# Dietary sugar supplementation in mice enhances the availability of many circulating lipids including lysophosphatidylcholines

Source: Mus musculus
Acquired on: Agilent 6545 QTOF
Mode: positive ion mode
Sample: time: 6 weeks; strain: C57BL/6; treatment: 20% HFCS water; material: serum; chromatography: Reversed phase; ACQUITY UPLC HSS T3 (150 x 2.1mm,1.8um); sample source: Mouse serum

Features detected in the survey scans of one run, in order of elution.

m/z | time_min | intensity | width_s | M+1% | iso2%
240.2 | 13.22 | 7.5e2 | 6 | - | -
170.2 | 13.22 | 7.1e2 | 7 | - | -
619.6 | 13.23 | 1.6e3 | 8 | - | -
198.2 | 13.23 | 7.7e2 | 6 | - | -
212.2 | 13.23 | 7.5e2 | 6 | - | -
303.3 | 13.23 | 7.0e2 | 7 | - | -
296.3 | 13.23 | 5.4e2 | 5 | - | -
682.8 | 13.23 | 4.8e2 | 94 | - | -
184.2 | 13.23 | 8.8e2 | 6 | - | -
226.2 | 13.23 | 7.1e2 | 9 | - | -
156.1 | 13.24 | 5.9e2 | 9 | - | -
440.4 | 13.25 | 3.6e2 | 5 | - | -
936.6 | 13.25 | 2.6e2 | 5 | - | -
660.5 | 13.28 | 3.0e2 | 8 | - | -
663.4 | 13.28 | 3.4e2 | 3 | - | -
625.4 | 13.29 | 7.8e2 | 5 | 51 | -
420.3 | 13.29 | 4.8e2 | 26 | - | -
726.5 | 13.31 | 6.1e2 | 7 | 64 | -
647.4 | 13.31 | 3.3e2 | 4 | - | -
669.4 | 13.32 | 5.4e2 | 7 | 53 | -
760.5 | 13.32 | 3.6e2 | 25 | - | -
892.5 | 13.32 | 3.2e2 | 15 | - | -
616.5 | 13.32 | 3.0e2 | 4 | - | -
704.5 | 13.33 | 3.2e2 | 8 | - | -
836.8 | 13.33 | 2.7e2 | 6 | - | -
770.8 | 13.35 | 3.4e2 | 13 | - | -
716.4 | 13.37 | 3.5e2 | 9 | - | -
318.3 | 13.38 | 4.9e2 | 8 | - | -
616.5 | 13.41 | 5.3e2 | 9 | - | -
520.4 | 13.43 | 6.4e2 | 10 | - | -
752.6 | 13.43 | 4.5e2 | 23 | - | -
457.3 | 13.44 | 3.8e2 | 16 | - | -
456.8 | 13.44 | 3.4e2 | 28 | - | -
442.3 | 13.45 | 5.6e2 | 21 | - | -
352.9 | 13.45 | 4.5e2 | 46 | - | -
660.5 | 13.45 | 3.0e2 | 12 | - | -
506.4 | 13.47 | 1.7e3 | 23 | 41 | -
660.8 | 13.48 | 5.8e2 | 50 | - | -
236.9 | 13.49 | 3.7e2 | 6 | - | -
716.4 | 13.54 | 2.6e2 | 3 | - | -
484.4 | 13.55 | 3.6e2 | 38 | - | -
419.3 | 13.57 | 1.6e3 | 15 | - | -
286.9 | 13.60 | 3.9e2 | 27 | - | -
304.3 | 13.65 | 4.3e2 | 8 | - | -
751.6 | 13.67 | 5.7e2 | 6 | - | -
1372.8 | 13.72 | 7.1e2 | 6 | 90 | -
708.6 | 13.72 | 3.6e2 | 16 | - | -
804.5 | 13.72 | 3.9e2 | 8 | - | -
528.4 | 13.72 | 3.8e2 | 28 | - | -
1394.8 | 13.73 | 7.1e2 | 7 | 85 | -
579.5 | 13.74 | 8.8e2 | 6 | 47 | -
760.5 | 13.74 | 5.1e2 | 7 | - | -
719.9 | 13.74 | 3.4e2 | 4 | - | -
423.3 | 13.75 | 3.9e2 | 4 | - | -
442.3 | 13.75 | 2.7e2 | 7 | - | -
326.3 | 13.77 | 3.4e2 | 4 | - | -
848.5 | 13.78 | 3.5e2 | 10 | - | -
660.5 | 13.80 | 2.8e2 | 7 | - | -
892.5 | 13.81 | 2.3e2 | 3 | - | -
599.4 | 13.81 | 2.7e2 | 3 | - | -
445.4 | 13.85 | 3.4e2 | 3 | - | -
352.4 | 13.86 | 5.9e2 | 6 | - | -
284.3 | 13.88 | 4.7e2 | 11 | - | -
892.5 | 13.89 | 2.8e2 | 2 | - | -
339.3 | 13.92 | 4.0e2 | 8 | - | -
528.4 | 13.96 | 3.2e2 | 4 | - | -
760.5 | 13.96 | 4.1e2 | 24 | - | -
572.4 | 13.97 | 3.5e2 | 25 | - | -
482.5 | 13.98 | 3.4e2 | 6 | - | -
224.9 | 14.01 | 4.2e2 | 16 | - | -
304.3 | 14.01 | 3.9e2 | 4 | - | -
304.3 | 14.02 | 6.8e2 | 4 | - | -
660.8 | 14.03 | 4.7e2 | 47 | - | -
456.8 | 14.03 | 3.2e2 | 7 | - | -
528.4 | 14.09 | 3.9e2 | 6 | - | -
286.9 | 14.10 | 5.6e2 | 25 | - | -
366.4 | 14.10 | 4.5e2 | 4 | - | -
236.9 | 14.11 | 3.6e2 | 6 | - | -
716.4 | 14.11 | 3.2e2 | 3 | - | -
704.5 | 14.11 | 2.8e2 | 3 | - | -
616.5 | 14.11 | 4.3e2 | 103 | - | -
339.3 | 14.11 | 3.1e2 | 4 | - | -
456.8 | 14.15 | 2.3e2 | 6 | - | -
224.9 | 14.16 | 3.5e2 | 4 | - | -
828.6 | 14.18 | 1.6e3 | 6 | 71 | 26
842.6 | 14.18 | 6.2e2 | 7 | 83 | -
871.6 | 14.19 | 3.1e2 | 3 | - | -
344.3 | 14.20 | 9.4e2 | 6 | - | -
806.6 | 14.20 | 3.9e2 | 8 | - | -
339.3 | 14.20 | 3.4e2 | 4 | - | -
784.5 | 14.20 | 3.2e2 | 3 | - | -
804.6 | 14.23 | 4.7e2 | 11 | - | -
304.3 | 14.23 | 3.5e2 | 6 | - | -
572.9 | 14.24 | 3.1e2 | 8 | - | -
660.5 | 14.25 | 2.9e2 | 4 | - | -
224.9 | 14.29 | 4.2e2 | 12 | - | -
412.4 | 14.29 | 3.6e2 | 4 | - | -
936.6 | 14.29 | 2.9e2 | 4 | - | -
682.8 | 14.30 | 3.3e2 | 16 | - | -
284.3 | 14.33 | 4.2e2 | 21 | - | -
283.3 | 14.34 | 7.9e2 | 19 | - | -
892.5 | 14.34 | 3.0e2 | 21 | - | -
778.5 | 14.35 | 5.9e2 | 9 | - | -
660.5 | 14.36 | 2.6e2 | 3 | - | -
330.3 | 14.40 | 3.8e2 | 4 | - | -
264.9 | 14.40 | 1.3e3 | 158 | - | -
740.5 | 14.40 | 3.1e2 | 4 | - | -
286.9 | 14.41 | 4.7e2 | 32 | - | -
806.6 | 14.42 | 3.8e2 | 7 | - | -
484.4 | 14.42 | 3.2e2 | 32 | - | -
672.4 | 14.42 | 2.7e2 | 6 | - | -
701.6 | 14.43 | 1.8e3 | 7 | 51 | -
723.5 | 14.45 | 3.7e2 | 5 | - | -
760.5 | 14.45 | 3.9e2 | 33 | - | -
716.4 | 14.45 | 3.5e2 | 19 | - | -
682.8 | 14.46 | 3.6e2 | 6 | - | -
425.3 | 14.49 | 5.1e2 | 5 | - | -
751.6 | 14.55 | 9.5e2 | 7 | 65 | -
804.5 | 14.55 | 4.6e2 | 50 | - | -
826.5 | 14.59 | 6.7e2 | 8 | - | -
682.8 | 14.59 | 3.4e2 | 4 | - | -
163.0 | 14.59 | 3.0e2 | 2 | - | -
892.5 | 14.60 | 3.6e2 | 27 | - | -
704.5 | 14.61 | 2.8e2 | 5 | - | -
854.6 | 14.63 | 1.4e3 | 8 | 54 | 20
827.5 | 14.63 | 3.4e2 | 9 | - | -
824.6 | 14.64 | 4.0e2 | 13 | - | -
776.2 | 14.64 | 4.5e2 | 5 | 76 | -
803.2 | 14.66 | 4.9e2 | 4 | - | -
572.4 | 14.66 | 3.9e2 | 31 | - | -
594.8 | 14.67 | 3.4e2 | 4 | - | -
716.4 | 14.68 | 3.0e2 | 12 | - | -
704.5 | 14.68 | 2.9e2 | 5 | - | -
224.9 | 14.69 | 4.3e2 | 13 | - | -
554.4 | 14.70 | 5.9e2 | 6 | - | -
332.3 | 14.71 | 2.9e2 | 5 | - | -
620.5 | 14.72 | 6.2e2 | 5 | - | -
519.4 | 14.73 | 1.3e3 | 5 | - | -
754.5 | 14.73 | 3.8e2 | 6 | - | -
606.5 | 14.74 | 1.2e3 | 6 | 43 | -
541.4 | 14.74 | 1.1e3 | 5 | 44 | -
191.1 | 14.74 | 3.5e2 | 5 | - | -
501.4 | 14.74 | 3.2e2 | 5 | - | -
903.5 | 14.75 | 6.0e2 | 6 | 65 | -
520.4 | 14.75 | 3.8e2 | 4 | - | -
534.5 | 14.76 | 3.4e2 | 10 | - | -
599.5 | 14.77 | 1.3e3 | 7 | - | -
876.6 | 14.78 | 1.3e3 | 5 | 53 | -
1079.5 | 14.78 | 3.7e2 | 3 | - | -
881.5 | 14.79 | 1.5e3 | 6 | 63 | -
859.5 | 14.79 | 9.2e2 | 6 | 50 | -
362.3 | 14.80 | 1.3e3 | 7 | 29 | -
600.5 | 14.80 | 6.5e2 | 6 | - | -
528.4 | 14.82 | 4.3e2 | 27 | - | -
378.3 | 14.82 | 3.2e2 | 3 | - | -
638.4 | 14.83 | 1.4e3 | 5 | 52 | -
701.7 | 14.83 | 1.1e3 | 6 | 55 | -
621.6 | 14.83 | 1.0e3 | 5 | - | -
652.5 | 14.83 | 8.1e2 | 6 | 57 | -
727.7 | 14.83 | 6.3e2 | 4 | - | -
551.3 | 14.83 | 3.8e2 | 4 | - | -
388.4 | 14.83 | 1.3e3 | 5 | 34 | -
731.7 | 14.83 | 4.2e2 | 4 | - | -
716.4 | 14.83 | 3.8e2 | 38 | - | -
349.3 | 14.84 | 3.8e2 | 4 | - | -
469.3 | 14.88 | 4.0e2 | 6 | - | -
569.5 | 14.91 | 1.2e3 | 6 | - | -
831.6 | 14.92 | 8.5e2 | 14 | 42 | -
852.6 | 14.92 | 4.2e2 | 10 | - | -
730.5 | 14.94 | 5.1e2 | 12 | - | -
575.5 | 14.94 | 4.0e2 | 4 | - | -
903.6 | 14.94 | 3.2e2 | 4 | - | -
449.4 | 14.94 | 2.7e2 | 6 | - | -
929.5 | 14.94 | 2.6e2 | 4 | - | -
536.5 | 14.95 | 1.6e3 | 6 | 34 | -
469.4 | 14.95 | 1.1e3 | 7 | 39 | -
741.6 | 14.96 | 1.2e3 | 5 | 30 | -
697.5 | 14.96 | 7.9e2 | 6 | 52 | -
907.5 | 14.96 | 6.5e2 | 6 | 76 | -
711.5 | 14.96 | 4.8e2 | 6 | - | -
780.6 | 14.96 | 4.6e2 | 13 | - | -
902.6 | 14.97 | 6.1e2 | 7 | - | -
754.6 | 14.97 | 5.5e2 | 5 | - | -
435.4 | 14.97 | 3.8e2 | 6 | - | -
802.5 | 14.98 | 5.2e2 | 8 | - | -
653.4 | 14.98 | 4.9e2 | 6 | - | -
625.5 | 14.98 | 5.0e2 | 6 | - | -
892.5 | 14.98 | 3.2e2 | 6 | - | -
689.6 | 14.99 | 6.9e2 | 8 | 50 | -
782.6 | 14.99 | 5.5e2 | 8 | - | -
885.5 | 14.99 | 3.6e2 | 5 | - | -
808.6 | 14.99 | 3.3e2 | 4 | - | -
830.6 | 15.00 | 1.4e3 | 14 | - | -
484.4 | 15.00 | 3.0e2 | 5 | - | -
691.4 | 15.01 | 4.2e2 | 5 | - | -
304.3 | 15.05 | 1.1e3 | 7 | - | -
638.8 | 15.06 | 2.8e2 | 3 | - | -
449.4 | 15.07 | 3.2e2 | 4 | - | -
286.9 | 15.11 | 3.9e2 | 12 | - | -
284.3 | 15.11 | 3.0e2 | 5 | - | -
792.6 | 15.12 | 5.4e2 | 9 | - | -
528.4 | 15.13 | 3.4e2 | 10 | - | -
318.3 | 15.13 | 5.4e2 | 3 | - | -
484.4 | 15.13 | 2.7e2 | 4 | - | -
733.9 | 15.16 | 5.4e2 | 6 | - | -
572.4 | 15.16 | 4.2e2 | 18 | - | -
660.5 | 15.16 | 3.8e2 | 12 | - | -
848.5 | 15.16 | 3.8e2 | 16 | - | -
1422.8 | 15.17 | 8.9e2 | 6 | 77 | -
1400.8 | 15.17 | 8.2e2 | 6 | 83 | -
734.4 | 15.18 | 3.4e2 | 5 | - | -
778.5 | 15.19 | 8.4e2 | 13 | 55 | -
892.5 | 15.19 | 3.9e2 | 21 | - | -
449.4 | 15.22 | 4.0e2 | 4 | - | -
758.6 | 15.22 | 7.4e2 | 15 | - | -
484.4 | 15.25 | 3.7e2 | 14 | - | -
736.6 | 15.25 | 3.5e2 | 17 | - | -
978.5 | 15.27 | 4.0e2 | 6 | - | -
870.5 | 15.27 | 2.9e2 | 5 | - | -
553.4 | 15.27 | 5.1e2 | 6 | - | -
902.6 | 15.27 | 3.4e2 | 5 | - | -
828.6 | 15.29 | 9.4e2 | 7 | 47 | -
618.5 | 15.29 | 4.5e2 | 4 | - | -
425.3 | 15.29 | 3.4e2 | 2 | - | -
908.5 | 15.29 | 2.9e2 | 6 | - | -
818.6 | 15.32 | 3.1e2 | 2 | - | -
601.5 | 15.32 | 3.7e2 | 3 | - | -
224.9 | 15.32 | 3.5e2 | 6 | - | -
704.5 | 15.32 | 3.1e2 | 4 | - | -
883.5 | 15.33 | 2.5e2 | 2 | - | -
734.6 | 15.34 | 6.1e2 | 6 | 65 | -
936.6 | 15.36 | 2.9e2 | 7 | - | -
318.3 | 15.37 | 1.5e3 | 7 | 31 | -
569.4 | 15.37 | 4.9e2 | 5 | - | -
332.3 | 15.37 | 8.9e2 | 8 | - | -
447.3 | 15.42 | 6.2e2 | 24 | - | -
760.5 | 15.42 | 4.2e2 | 31 | - | -
425.4 | 15.44 | 3.7e2 | 11 | - | -
422.4 | 15.46 | 5.6e2 | 7 | - | -
286.9 | 15.46 | 4.6e2 | 23 | - | -
227.0 | 15.47 | 3.5e2 | 7 | - | -
805.5 | 15.49 | 3.4e2 | 6 | - | -
484.4 | 15.50 | 2.5e2 | 3 | - | -
502.4 | 15.51 | 1.1e3 | 6 | 36 | -
542.4 | 15.51 | 1.0e3 | 6 | 45 | -
283.3 | 15.52 | 6.2e2 | 6 | - | -
551.5 | 15.52 | 6.0e2 | 5 | - | -
607.5 | 15.52 | 2.7e2 | 2 | - | -
804.6 | 15.53 | 6.3e2 | 11 | - | -
464.4 | 15.53 | 4.0e2 | 4 | - | -
565.5 | 15.53 | 3.6e2 | 2 | - | -
486.4 | 15.54 | 4.6e2 | 4 | - | -
484.4 | 15.57 | 3.6e2 | 3 | - | -
224.9 | 15.57 | 3.3e2 | 6 | - | -
572.4 | 15.58 | 3.9e2 | 23 | - | -
660.5 | 15.58 | 3.8e2 | 42 | - | -
832.6 | 15.63 | 4.3e2 | 4 | 79 | -
708.5 | 15.64 | 4.6e2 | 6 | - | -
704.5 | 15.65 | 3.9e2 | 15 | - | -
616.5 | 15.66 | 4.1e2 | 17 | - | -
445.4 | 15.67 | 6.1e2 | 12 | - | -
740.6 | 15.68 | 4.2e2 | 6 | - | -
430.4 | 15.70 | 3.1e2 | 5 | - | -
758.6 | 15.71 | 5.4e2 | 17 | - | -
744.5 | 15.71 | 5.0e2 | 4 | - | -
346.3 | 15.71 | 3.1e2 | 7 | - | -
901.5 | 15.71 | 3.1e2 | 4 | - | -
447.3 | 15.71 | 2.4e2 | 3 | - | -
778.5 | 15.72 | 7.1e2 | 9 | 49 | -
793.5 | 15.72 | 4.5e2 | 4 | - | -
528.4 | 15.72 | 3.6e2 | 24 | - | -
760.5 | 15.73 | 4.3e2 | 29 | - | -
794.6 | 15.75 | 4.0e2 | 10 | - | -
864.6 | 15.76 | 1.0e3 | 3 | 54 | -
744.5 | 15.76 | 6.6e2 | 2 | - | -
928.5 | 15.76 | 4.2e2 | 11 | - | -
777.1 | 15.76 | 3.6e2 | 3 | - | -
777.6 | 15.76 | 6.1e2 | 7 | - | -
284.3 | 15.76 | 2.7e2 | 6 | - | -
847.5 | 15.77 | 4.3e2 | 11 | - | -
1319.3 | 15.77 | 3.1e2 | 6 | - | -
1006.5 | 15.78 | 4.6e2 | 11 | - | -
911.6 | 15.78 | 4.6e2 | 5 | - | -
890.5 | 15.78 | 3.3e2 | 9 | - | -
651.5 | 15.79 | 5.6e2 | 5 | 53 | -
1180.3 | 15.79 | 3.4e2 | 3 | - | -
1319.8 | 15.80 | 4.6e2 | 7 | - | -
781.6 | 15.80 | 2.9e2 | 8 | - | -
933.5 | 15.81 | 3.0e2 | 5 | - | -
184.1 | 15.81 | 8.9e2 | 7 | - | -
776.6 | 15.81 | 8.2e2 | 5 | - | -
832.6 | 15.81 | 8.2e2 | 7 | - | -
928.6 | 15.81 | 6.9e2 | 6 | 78 | -
1624.1 | 15.81 | 6.2e2 | 6 | - | -
1265.8 | 15.81 | 6.2e2 | 6 | - | -
1624.6 | 15.81 | 4.7e2 | 5 | - | -
1221.3 | 15.81 | 3.8e2 | 5 | - | -
1634.6 | 15.82 | 1.5e3 | 6 | 72 | 24
817.6 | 15.82 | 1.4e3 | 8 | 68 | -
818.1 | 15.82 | 1.2e3 | 8 | - | -
1266.3 | 15.82 | 6.0e2 | 6 | - | -
1677.1 | 15.82 | 2.6e2 | 3 | - | -
864.6 | 15.83 | 8.8e2 | 4 | - | -
318.3 | 15.83 | 6.0e2 | 6 | - | -
1616.1 | 15.83 | 5.1e2 | 5 | - | -
1220.8 | 15.83 | 5.0e2 | 5 | 56 | -
1330.3 | 15.83 | 4.4e2 | 7 | 126 | -
1265.3 | 15.83 | 4.1e2 | 6 | - | -
1273.8 | 15.83 | 3.8e2 | 5 | 113 | -
1623.1 | 15.83 | 3.3e2 | 2 | - | -
805.5 | 15.83 | 3.0e2 | 12 | - | -
831.6 | 15.84 | 1.8e3 | 11 | - | -
1623.6 | 15.84 | 5.8e2 | 5 | - | -
826.0 | 15.84 | 4.7e2 | 7 | - | -
825.5 | 15.84 | 4.5e2 | 5 | - | -
1274.3 | 15.84 | 4.0e2 | 7 | - | -
851.6 | 15.84 | 3.5e2 | 9 | - | -
964.5 | 15.85 | 6.7e2 | 18 | - | -
928.0 | 15.85 | 6.3e2 | 10 | - | -
1342.3 | 15.85 | 4.6e2 | 7 | - | -
1341.8 | 15.85 | 4.0e2 | 8 | - | -
1220.3 | 15.85 | 3.5e2 | 4 | - | -
1261.3 | 15.85 | 3.1e2 | 6 | - | -
846.5 | 15.85 | 1.1e3 | 13 | - | -
1330.8 | 15.85 | 6.3e2 | 7 | - | -
784.6 | 15.85 | 4.9e2 | 11 | - | -
915.5 | 15.85 | 4.3e2 | 16 | - | -
936.6 | 15.85 | 3.4e2 | 4 | - | -
886.5 | 15.86 | 1.1e3 | 14 | 61 | -
770.6 | 15.86 | 5.5e2 | 14 | - | -
1320.3 | 15.86 | 3.9e2 | 6 | - | -
1026.5 | 15.87 | 1.3e3 | 13 | - | -
850.6 | 15.87 | 6.5e2 | 10 | - | -
927.5 | 15.87 | 6.4e2 | 9 | - | -
981.5 | 15.87 | 3.5e2 | 4 | - | -
1638.1 | 15.87 | 3.1e2 | 6 | - | -
706.5 | 15.88 | 7.9e2 | 7 | 41 | -
865.6 | 15.88 | 7.1e2 | 5 | - | -
888.5 | 15.88 | 6.5e2 | 12 | 40 | -
939.0 | 15.88 | 5.6e2 | 7 | - | -
938.5 | 15.88 | 5.0e2 | 11 | - | -
892.5 | 15.88 | 4.4e2 | 36 | - | -
965.5 | 15.88 | 4.4e2 | 10 | - | -
1028.5 | 15.88 | 3.4e2 | 3 | - | -
1048.5 | 15.89 | 6.0e2 | 15 | 88 | -
440.4 | 15.90 | 2.7e2 | 4 | - | -
552.5 | 15.90 | 1.0e3 | 6 | 37 | -
1027.5 | 15.90 | 8.7e2 | 13 | - | -
528.4 | 15.90 | 3.8e2 | 22 | - | -
465.4 | 15.91 | 8.1e2 | 5 | - | -
487.4 | 15.91 | 4.6e2 | 4 | - | -
566.5 | 15.91 | 4.1e2 | 5 | - | -
1244.8 | 15.91 | 2.9e2 | 2 | - | -
864.6 | 15.92 | 7.7e2 | 3 | - | -
1639.1 | 15.92 | 2.7e2 | 5 | - | -
577.5 | 15.94 | 4.6e2 | 5 | - | -
1660.1 | 15.94 | 3.1e2 | 3 | 115 | -
842.6 | 15.95 | 7.1e2 | 9 | - | -
940.5 | 15.95 | 6.7e2 | 8 | - | -
805.6 | 15.95 | 3.3e2 | 6 | - | -
716.6 | 15.95 | 5.8e2 | 5 | - | -
852.7 | 15.95 | 4.2e2 | 10 | - | -
859.5 | 15.95 | 3.2e2 | 4 | - | -
738.6 | 15.96 | 1.6e3 | 5 | 48 | -
842.1 | 15.97 | 9.0e2 | 9 | - | -
841.6 | 15.97 | 8.5e2 | 7 | - | -
912.5 | 15.97 | 7.9e2 | 6 | - | -
1030.5 | 15.97 | 7.6e2 | 8 | - | -
850.3 | 15.97 | 4.0e2 | 3 | - | -
1052.5 | 15.98 | 6.1e2 | 7 | - | -
855.1 | 15.98 | 5.2e2 | 5 | - | -
716.4 | 15.99 | 3.5e2 | 29 | - | -
922.6 | 16.00 | 1.8e3 | 7 | 47 | -
939.5 | 16.00 | 1.2e3 | 8 | - | -
871.5 | 16.00 | 9.2e2 | 8 | - | -
199.0 | 16.00 | 4.7e2 | 13 | - | -
1031.5 | 16.00 | 4.4e2 | 7 | - | -
751.6 | 16.00 | 4.2e2 | 5 | - | -
242.9 | 16.00 | 5.4e2 | 8 | - | -
990.5 | 16.00 | 4.0e2 | 5 | - | -
1075.5 | 16.00 | 2.7e2 | 2 | - | -
220.9 | 16.01 | 7.1e2 | 9 | - | -
202.9 | 16.01 | 2.8e2 | 5 | - | -
264.9 | 16.03 | 3.5e2 | 2 | - | -
572.4 | 16.04 | 4.1e2 | 35 | - | -
754.5 | 16.06 | 1.7e3 | 5 | 43 | -
805.6 | 16.07 | 7.9e2 | 4 | - | -
864.6 | 16.07 | 4.5e2 | 2 | - | -
999.5 | 16.07 | 4.0e2 | 3 | - | -
729.6 | 16.08 | 1.8e3 | 8 | 45 | -
283.3 | 16.08 | 7.8e2 | 22 | - | -
1085.5 | 16.08 | 5.2e2 | 6 | 65 | -
792.6 | 16.09 | 8.8e2 | 6 | - | -
836.6 | 16.09 | 5.9e2 | 14 | - | -
284.3 | 16.09 | 4.7e2 | 4 | - | -
429.4 | 16.10 | 1.1e3 | 10 | 37 | -
925.5 | 16.10 | 7.5e2 | 6 | 63 | -
770.6 | 16.10 | 6.0e2 | 4 | - | -
625.6 | 16.10 | 3.6e2 | 9 | - | -
704.5 | 16.10 | 3.4e2 | 10 | - | -
